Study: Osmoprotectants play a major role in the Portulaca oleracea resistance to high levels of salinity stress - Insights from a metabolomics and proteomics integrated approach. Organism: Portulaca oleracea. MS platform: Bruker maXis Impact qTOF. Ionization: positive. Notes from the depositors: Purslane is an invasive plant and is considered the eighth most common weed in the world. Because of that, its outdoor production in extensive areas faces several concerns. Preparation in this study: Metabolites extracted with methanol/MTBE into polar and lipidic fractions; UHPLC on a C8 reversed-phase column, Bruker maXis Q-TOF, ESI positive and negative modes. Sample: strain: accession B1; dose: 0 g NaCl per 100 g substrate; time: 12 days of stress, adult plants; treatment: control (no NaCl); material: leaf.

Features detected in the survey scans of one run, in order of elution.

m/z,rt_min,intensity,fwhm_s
768.712,15.60,8.5e2,11
395.371,15.61,1.7e3,24
470.336,15.61,1.0e3,18
953.802,15.61,1.0e3,15
838.606,15.61,9.2e2,17
817.267,15.61,7.9e2,3
1038.886,15.62,1.1e3,23
815.656,15.62,1.4e3,11
641.592,15.62,1.1e3,8
1041.834,15.63,9.9e2,24
687.611,15.64,1.2e3,19
841.676,15.64,1.1e3,29
700.514,15.64,9.6e2,4
781.066,15.64,9.3e2,4
836.281,15.65,1.0e3,35
522.602,15.65,9.5e2,28
679.549,15.65,8.8e2,6
858.762,15.66,1.1e3,26
1013.238,15.67,9.3e2,14
796.740,15.67,8.6e2,9
933.876,15.68,1.3e3,24
816.661,15.68,9.6e2,10
378.904,15.68,8.8e2,16
855.630,15.68,8.4e2,5
549.563,15.69,1.1e3,16
780.564,15.70,1.0e3,14
983.713,15.71,1.0e3,11
797.252,15.71,9.8e2,6
482.410,15.71,9.4e2,23
290.186,15.71,8.9e2,5
925.670,15.71,8.4e2,51
355.014,15.72,1.1e3,9
1042.261,15.72,8.1e2,3
587.363,15.72,1.1e3,67
825.702,15.72,1.0e3,9
764.639,15.72,9.5e2,9
739.210,15.72,8.1e2,16
842.677,15.73,1.0e3,12
509.854,15.75,1.1e3,17
719.862,15.75,1.0e3,12
